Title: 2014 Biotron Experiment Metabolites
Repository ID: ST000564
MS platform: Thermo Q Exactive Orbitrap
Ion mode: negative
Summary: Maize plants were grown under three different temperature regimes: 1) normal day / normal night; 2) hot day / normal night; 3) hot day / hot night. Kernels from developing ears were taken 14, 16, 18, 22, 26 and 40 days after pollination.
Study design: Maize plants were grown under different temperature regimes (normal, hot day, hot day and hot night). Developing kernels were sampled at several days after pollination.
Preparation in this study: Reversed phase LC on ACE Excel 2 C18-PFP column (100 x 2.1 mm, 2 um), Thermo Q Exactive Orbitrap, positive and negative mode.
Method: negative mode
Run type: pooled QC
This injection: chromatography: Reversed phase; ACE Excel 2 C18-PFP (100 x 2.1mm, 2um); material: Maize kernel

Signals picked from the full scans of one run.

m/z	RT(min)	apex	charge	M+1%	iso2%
326.1092	0.82	4.9e6	1	15	-
331.0551	0.82	2.7e6	1	10	-
207.0509	0.82	2.3e6	1	8	-
366.1076	0.82	2.3e6	-	-	-
353.0892	0.82	1.4e6	1	13	-
315.0807	0.82	9.2e5	-	-	-
458.1511	0.82	4.2e6	1	21	3
230.0067	0.82	1.9e6	1	8	12
214.0330	0.82	1.2e6	-	-	-
444.1359	0.82	5.1e5	-	-	-
88.9875	0.83	8.3e6	-	-	-
409.0744	0.83	2.9e6	1	14	-
347.0740	0.83	2.5e6	1	12	31
401.0939	0.83	1.0e6	1	23	-
496.1074	0.83	5.3e5	1	20	-
357.1034	0.84	1.1e7	1	15	3
311.0979	0.84	2.7e6	1	9	-
457.1669	0.84	6.9e5	-	-	-
135.0299	0.84	9.5e6	1	4	-
174.0881	0.84	1.3e6	-	-	-
441.0646	0.84	1.1e6	1	14	-
251.9888	0.84	5.6e5	-	-	-
166.9747	0.85	3.5e6	1	3	-
293.0490	0.85	5.1e5	-	-	-
157.0365	0.85	5.5e5	-	-	-
431.1040	0.86	7.9e6	1	16	-
488.1623	0.86	1.3e7	1	18	4
487.1774	0.86	4.7e6	1	20	5
565.0470	0.86	1.6e6	1	16	-
221.0300	0.86	1.6e6	1	8	-
446.1512	0.86	1.1e6	-	-	-
460.1667	0.86	1.1e6	-	-	-
473.1622	0.86	1.1e6	1	15	-
477.1452	0.86	9.8e5	-	-	-
385.0993	0.86	8.1e5	-	-	-
509.0900	0.86	7.8e5	-	-	-
507.1563	0.86	6.2e5	-	-	-
105.0189	0.86	5.7e5	-	-	-
417.1246	0.87	1.1e6	-	-	-
683.2253	0.87	2.9e7	1	25	7
447.1360	0.87	4.8e6	1	15	4
533.1712	0.87	3.9e6	1	26	-
402.9940	0.87	1.7e6	1	14	-
624.1367	0.87	1.3e6	2	50	-
795.1929	0.87	1.0e6	2	59	-
207.0142	0.87	8.6e5	-	-	-
387.1142	0.88	3.4e8	1	15	3
341.1082	0.88	8.5e7	1	14	3
729.2293	0.88	6.2e6	1	36	11
549.1660	0.88	3.9e6	1	24	-
209.0662	0.88	2.6e6	1	6	-
191.0558	0.88	2.3e6	1	10	-
491.1604	0.88	1.9e6	1	20	-
609.1889	0.88	1.7e6	1	30	-
267.0719	0.88	1.5e6	1	13	-
551.1838	0.88	1.1e6	1	26	-
714.1686	0.88	6.2e5	2	55	-
545.2199	0.88	5.7e5	-	-	-
387.3178	0.88	5.2e5	-	-	-
439.0864	0.88	1.7e7	1	14	4
521.1715	0.88	4.4e6	1	21	5
519.1550	0.88	2.8e6	1	23	-
404.1032	0.88	1.2e6	1	17	-
428.1408	0.88	8.4e5	1	21	-
502.1780	0.88	8.1e5	1	30	-
845.2792	0.88	6.1e5	1	35	-
160.0614	0.88	5.9e5	-	-	-
386.9129	0.88	5.3e5	-	-	-
377.0855	0.89	2.3e7	1	12	28
426.0219	0.89	8.8e5	-	-	-
732.2079	0.89	5.9e5	2	49	-
474.1466	0.89	3.7e6	1	21	5
781.2003	0.89	1.3e6	1	32	-
721.1984	0.89	6.2e5	1	24	-
688.1729	0.89	5.5e5	1	32	-
665.1458	0.90	2.4e6	1	24	8
601.1376	0.90	1.6e6	-	-	-
719.2010	0.90	1.5e6	-	-	-
471.0746	0.90	5.5e6	1	16	7
105.0190	0.90	8.6e5	-	-	-
813.1937	0.90	6.7e5	1	33	18
461.1514	0.90	6.3e5	-	-	-
751.2126	0.90	5.1e5	1	26	-
455.1013	0.91	4.9e6	1	17	4
323.0282	0.91	4.3e6	1	11	-
91.0032	0.91	6.1e6	-	-	-
143.0349	0.91	1.0e6	-	-	-
128.9596	0.91	8.4e5	-	-	-
523.0477	0.91	5.2e5	1	23	-
429.1243	0.91	5.2e5	-	-	-
113.0243	0.92	1.0e6	1	7	-
96.9597	0.92	8.0e5	-	-	-
131.0462	0.92	5.3e5	-	-	-
215.0328	0.93	2.7e6	1	7	32
145.0616	0.93	2.4e6	1	7	-
195.0329	0.93	8.7e5	1	7	6
369.1207	0.93	5.4e5	1	15	-
217.0483	0.94	1.9e6	1	7	28
149.0452	0.94	1.6e6	-	-	-
96.9692	0.94	2.7e6	-	-	-
507.0729	0.94	6.1e5	1	19	-
87.0082	0.95	8.8e5	1	3	-
96.9597	0.95	1.0e6	-	-	-
277.0326	0.95	5.4e5	-	-	-
276.9883	0.96	5.3e5	-	-	-
115.0034	0.97	6.1e6	-	-	-
96.9597	0.98	8.6e5	-	-	-
275.0217	1.00	2.0e6	-	-	-
71.0131	1.00	5.8e5	-	-	-
133.0142	1.00	1.8e8	1	4	1
475.1298	1.00	1.7e7	1	18	5
115.0035	1.00	8.0e6	1	4	1
839.2290	1.01	8.2e5	1	32	12
497.1121	1.02	9.1e5	-	-	-
88.9875	1.02	6.3e5	-	-	-
191.0194	1.03	3.9e6	1	6	-
517.1407	1.05	9.0e5	-	-	-
96.9597	1.06	6.3e5	-	-	-
75.0080	1.07	6.0e5	-	-	-
439.0741	1.07	7.0e5	-	-	-
115.0034	1.09	6.0e6	-	-	-
96.9597	1.09	5.5e5	-	-	-
88.9875	1.10	2.2e6	-	-	-
431.1041	1.10	2.2e6	1	17	4
87.0082	1.10	6.2e5	-	-	-
112.9990	1.11	5.9e5	-	-	-
96.9597	1.13	5.5e5	-	-	-
289.0170	1.13	5.8e6	-	-	-
75.0080	1.14	7.1e5	-	-	-
290.0204	1.15	5.3e5	1	25	-
91.0031	1.15	5.6e6	-	-	-
201.0014	1.15	1.8e6	-	-	-
309.0456	1.15	1.6e6	-	-	-
244.9909	1.16	9.0e5	1	7	-
331.0279	1.17	6.4e5	-	-	-
88.9875	1.18	2.6e6	-	-	-
87.0083	1.18	5.2e5	-	-	-
96.9597	1.18	5.7e5	-	-	-
75.0081	1.19	6.1e5	-	-	-
112.9990	1.20	6.2e5	-	-	-
96.9597	1.21	5.3e5	-	-	-
426.0218	1.23	9.9e5	-	-	-
96.9597	1.26	5.7e5	-	-	-
222.9831	1.26	6.8e5	1	6	-
175.0244	1.30	1.6e7	1	7	1
243.0116	1.30	6.5e5	1	9	-
157.0115	1.31	7.1e5	-	-	-
89.0240	1.32	2.1e6	-	-	-
323.0283	1.35	4.8e6	1	10	2
88.9875	1.36	7.5e6	-	-	-
91.0032	1.38	5.8e6	-	-	-
88.9875	1.40	7.2e6	-	-	-
519.1573	1.41	1.3e6	1	22	5
88.9875	1.43	8.1e6	-	-	-
88.9875	1.49	8.2e6	-	-	-
88.9875	1.53	7.6e6	-	-	-
91.0031	1.58	5.8e6	-	-	-
134.0471	1.63	1.1e6	-	-	-
133.0506	1.64	5.8e5	-	-	-
88.9875	1.64	8.1e6	-	-	-
88.9875	1.67	8.5e6	-	-	-
91.0031	1.67	6.1e6	-	-	-
306.0759	1.69	4.3e6	1	11	4
328.0577	1.69	1.1e6	1	12	2
91.0031	1.73	5.9e6	-	-	-
88.9875	1.78	9.0e6	-	-	-
346.0549	1.80	2.5e6	-	-	-
414.0432	1.80	5.5e5	1	12	2
91.0031	1.86	6.1e6	1	3	-
91.0031	1.91	6.1e6	-	-	-
87.0082	1.93	5.3e5	-	-	-
128.0353	1.94	1.2e6	-	-	-
88.9875	1.97	9.8e6	-	-	-
116.9828	1.97	5.7e5	-	-	-
167.0207	1.97	5.6e5	1	7	-
87.0082	1.99	5.1e5	-	-	-
259.0067	2.00	1.6e6	1	9	-
274.9720	2.00	5.8e5	-	-	-
405.0275	2.01	1.5e6	-	-	-
280.9883	2.02	1.3e6	-	-	-
111.0085	2.02	1.3e6	1	6	-
213.0016	2.02	1.1e6	1	7	-
191.0194	2.02	4.9e7	1	7	1
302.9962	2.03	9.3e5	-	-	-
88.9875	2.16	6.9e6	-	-	-
161.0091	2.16	6.4e5	-	-	-
115.0035	2.17	1.7e6	1	5	-
91.0031	2.21	6.1e6	-	-	-
88.9875	2.28	8.1e6	-	-	-
91.0031	2.30	6.2e6	-	-	-
206.9886	2.36	1.6e6	-	-	-
91.0031	2.37	6.4e6	-	-	-
73.0288	2.39	9.4e5	1	4	-
228.9960	2.39	8.4e5	-	-	-
117.0193	2.40	4.3e7	1	0	1
257.0277	2.40	3.4e6	-	-	-
185.0064	2.40	2.9e6	1	6	-
118.0226	2.40	2.1e6	-	-	-
279.0097	2.40	8.1e5	1	10	-
200.9714	2.40	6.7e5	1	7	-
300.9913	2.40	5.0e5	1	10	-
91.0031	2.52	6.3e6	-	-	-
91.0031	2.55	6.4e6	-	-	-
88.9875	2.56	8.1e6	-	-	-
91.0032	2.60	6.4e6	-	-	-
88.9875	2.60	8.4e6	-	-	-
91.0031	2.67	6.1e6	-	-	-
91.0031	2.75	6.5e6	-	-	-
88.9875	2.79	7.9e6	-	-	-
88.9875	2.88	8.2e6	-	-	-
91.0031	2.88	6.4e6	-	-	-
88.9875	2.91	8.8e6	-	-	-
88.9875	2.93	8.7e6	-	-	-
88.9875	2.98	9.1e6	-	-	-
91.0031	3.01	6.6e6	-	-	-
88.9875	3.05	9.6e6	-	-	-
88.9875	3.08	9.8e6	-	-	-
91.0031	3.11	6.5e6	-	-	-
88.9875	3.14	9.0e6	-	-	-
88.9875	3.22	9.5e6	-	-	-
96.9692	3.26	8.6e5	-	-	-
88.9875	3.41	8.5e6	-	-	-
200.9653	3.45	1.3e6	-	-	-
116.9828	3.45	6.1e5	-	-	-
88.9875	3.49	1.1e7	1	2	-
88.9875	3.52	9.2e6	-	-	-
248.0536	3.55	6.9e5	-	-	-
88.9875	3.57	7.9e6	-	-	-
88.9875	3.59	8.9e6	-	-	-
88.9875	3.67	8.3e6	-	-	-
88.9875	3.76	8.2e6	-	-	-
91.0031	3.79	7.0e6	-	-	-
88.9875	3.82	9.4e6	1	2	-
88.9875	3.99	9.0e6	-	-	-
156.9752	4.04	1.0e6	-	-	-
88.9875	4.05	9.4e6	-	-	-
88.9875	4.07	1.0e7	-	-	-
91.0031	4.07	7.0e6	-	-	-
88.9875	4.12	9.4e6	-	-	-
91.0031	4.13	7.0e6	-	-	-
172.9370	4.23	5.9e5	-	-	-
88.9875	4.29	8.1e6	-	-	-
91.0031	4.29	7.1e6	-	-	-
88.9875	4.38	8.5e6	-	-	-
91.0031	4.51	7.5e6	-	-	-
88.9875	4.52	7.8e6	-	-	-
88.9875	4.56	7.9e6	-	-	-
88.9875	4.60	8.8e6	-	-	-
198.9360	4.63	1.2e6	-	-	-
91.0031	4.70	7.1e6	-	-	-
88.9875	4.73	8.6e6	-	-	-
88.9875	4.78	8.9e6	-	-	-
88.9875	4.81	8.4e6	-	-	-
91.0031	4.91	7.4e6	1	2	-
88.9875	4.94	8.7e6	-	-	-
88.9875	5.08	8.6e6	-	-	-
88.9875	5.14	8.5e6	-	-	-
88.9875	5.20	7.9e6	-	-	-
88.9875	5.23	8.1e6	-	-	-
91.0031	5.33	7.6e6	1	2	-
88.9875	5.42	8.0e6	-	-	-
88.9875	5.52	8.3e6	-	-	-
88.9875	5.54	7.9e6	1	2	-
91.0031	5.55	7.6e6	-	-	-
88.9875	5.72	7.1e6	-	-	-
91.0031	5.77	7.9e6	-	-	-
88.9875	5.80	7.1e6	-	-	-
88.9875	5.87	6.0e6	-	-	-
312.0943	5.93	5.0e5	-	-	-
96.9692	5.99	8.9e5	-	-	-
88.9875	5.99	4.7e6	-	-	-
88.9875	6.17	3.4e6	-	-	-
88.9875	6.19	3.7e6	-	-	-
282.0839	6.37	7.6e5	1	10	-
161.0820	6.69	3.4e6	1	7	1
229.0691	6.69	9.7e5	1	9	1
218.1032	6.74	1.1e6	1	10	-
190.9281	6.98	1.1e6	-	-	-
146.9386	7.09	5.6e5	-	-	-
145.0505	7.16	6.0e5	1	7	-
323.1344	7.17	2.1e6	1	15	3
391.1222	7.17	5.0e5	1	15	3
91.0031	7.22	8.9e6	-	-	-
359.0975	7.24	1.4e6	1	18	3
313.0928	7.24	1.0e6	1	15	3
381.0795	7.24	7.3e5	1	16	3
164.9569	7.31	7.5e5	-	-	-
91.0031	7.32	9.0e6	-	-	-
342.0870	7.44	7.2e5	1	13	4
175.0611	7.53	1.6e6	1	8	1
498.0570	7.58	5.9e5	1	21	5
504.0730	7.58	7.9e5	1	20	5
368.0989	7.59	3.1e7	1	18	3
436.0859	7.59	6.5e6	1	18	3
737.2045	7.59	2.2e6	1	40	11
759.1849	7.59	1.6e6	1	36	11
458.0673	7.61	6.5e5	-	-	-
91.0031	7.65	9.0e6	-	-	-
359.0976	7.68	6.3e5	1	16	2
91.0031	7.69	9.2e6	-	-	-
274.0886	7.73	6.4e5	1	12	-
382.1134	7.85	4.7e6	1	19	3
450.1012	7.85	1.0e6	1	19	3
544.1666	7.86	7.9e6	1	27	6
612.1557	7.86	2.1e6	1	27	6
498.1625	7.86	8.5e5	1	25	5
336.1085	7.86	6.8e5	1	18	2
680.1406	7.86	5.8e5	1	27	7
514.1560	7.90	2.3e6	1	23	5
582.1437	7.90	5.8e5	1	26	6
91.0031	7.91	9.0e6	-	-	-
206.0457	8.02	6.2e6	1	11	-
274.0327	8.02	1.0e6	1	12	2
154.9740	8.03	5.9e5	-	-	-
91.0031	8.12	9.2e6	1	2	-
367.1029	8.12	8.2e5	1	17	3
514.1560	8.15	1.0e7	1	23	5
582.1435	8.15	2.6e6	1	27	6
468.1501	8.15	2.3e6	1	23	-
504.1287	8.15	5.8e5	1	25	35
650.1311	8.15	5.7e5	1	26	7
91.0031	8.18	8.9e6	-	-	-
544.1681	8.18	2.0e6	1	25	6
612.1554	8.19	5.4e5	1	28	8
336.1085	8.20	7.4e5	1	16	4
450.1012	8.20	6.5e5	1	20	4
382.1134	8.21	4.0e6	1	19	3
91.0031	8.23	9.1e6	-	-	-
385.1136	8.28	1.2e6	1	19	3
307.1401	8.29	5.4e5	1	16	2
418.0982	8.30	2.0e6	1	17	4
372.0935	8.30	1.6e6	1	16	3
440.0800	8.30	9.1e5	1	19	3
514.1560	8.31	4.6e6	1	23	5
582.1437	8.31	1.1e6	1	25	6
91.0031	8.35	9.6e6	-	-	-
190.0509	8.55	7.7e6	1	11	-
258.0378	8.55	1.1e6	1	12	2
619.0921	8.60	6.0e5	1	33	7
91.0031	8.64	9.5e6	-	-	-
173.0816	8.67	7.4e5	1	8	-
237.0765	8.75	6.8e5	1	13	-
174.9558	8.88	5.0e6	-	-	-
242.9434	8.88	1.4e6	-	-	-
116.9284	8.88	5.6e5	-	-	-
436.2243	8.93	1.4e6	1	24	4
220.0616	8.96	1.6e6	1	12	-
310.9308	8.97	5.8e5	-	-	-
187.0975	9.34	1.8e6	1	10	1
411.1636	9.60	1.4e6	1	20	3
343.1758	9.60	4.0e6	1	19	3
389.1815	9.60	1.7e6	1	20	3
182.9884	10.03	1.2e6	-	-	-
180.9727	10.15	2.3e6	-	-	-
230.9858	10.22	5.7e5	-	-	-
294.9820	10.24	7.7e5	-	-	-
456.2594	10.28	4.2e6	1	25	4
524.2463	10.28	9.7e5	1	25	7
91.0031	10.31	1.0e7	-	-	-
196.0248	10.39	9.1e5	1	12	1
539.1674	10.41	8.3e5	1	30	7
91.0031	10.47	9.7e6	-	-	-
116.9284	10.48	6.2e5	-	-	-
91.0031	10.59	9.8e6	-	-	-
329.2330	10.64	8.3e5	1	18	3
181.0870	10.65	5.0e5	1	11	-
242.1759	10.69	9.6e5	1	14	1
96.9692	10.87	6.9e5	-	-	-
324.2171	10.91	5.3e5	1	19	3
344.9783	10.99	7.0e5	1	8	-
91.0031	11.01	9.9e6	-	-	-
102.9565	11.04	5.7e5	-	-	-
329.2330	11.18	7.6e5	1	19	3
179.0712	11.24	9.8e5	1	10	1
271.0613	11.24	7.4e5	1	16	2
213.0150	11.30	1.8e6	-	-	-
301.0718	11.34	8.6e5	1	18	2
316.9478	11.47	7.6e5	-	-	-
248.9602	11.72	1.8e6	-	-	-
329.2329	11.77	7.2e5	1	20	2
91.0031	11.80	9.6e6	-	-	-
112.9854	12.17	1.8e7	-	-	-
91.0031	12.21	9.7e6	-	-	-
293.1754	12.22	3.4e6	1	19	2
361.1625	12.22	6.8e5	1	22	4
595.2883	12.43	1.8e6	1	30	7
407.0412	12.46	3.2e6	1	18	6
91.0031	12.54	9.4e6	1	2	-
595.2884	12.60	8.6e5	1	30	7
239.1290	12.72	5.5e5	1	14	1
333.1345	12.80	7.9e5	1	15	4
265.1473	12.80	6.9e6	1	13	4
91.0032	12.83	8.9e6	-	-	-
723.3813	12.83	1.8e6	1	37	10
293.1753	12.87	7.9e6	1	19	2
269.1309	12.87	1.0e6	1	14	1
361.1636	12.87	8.1e5	1	18	2
91.0031	12.88	9.1e6	-	-	-
91.0031	12.89	9.2e6	-	-	-
315.2539	12.89	1.4e6	1	20	3
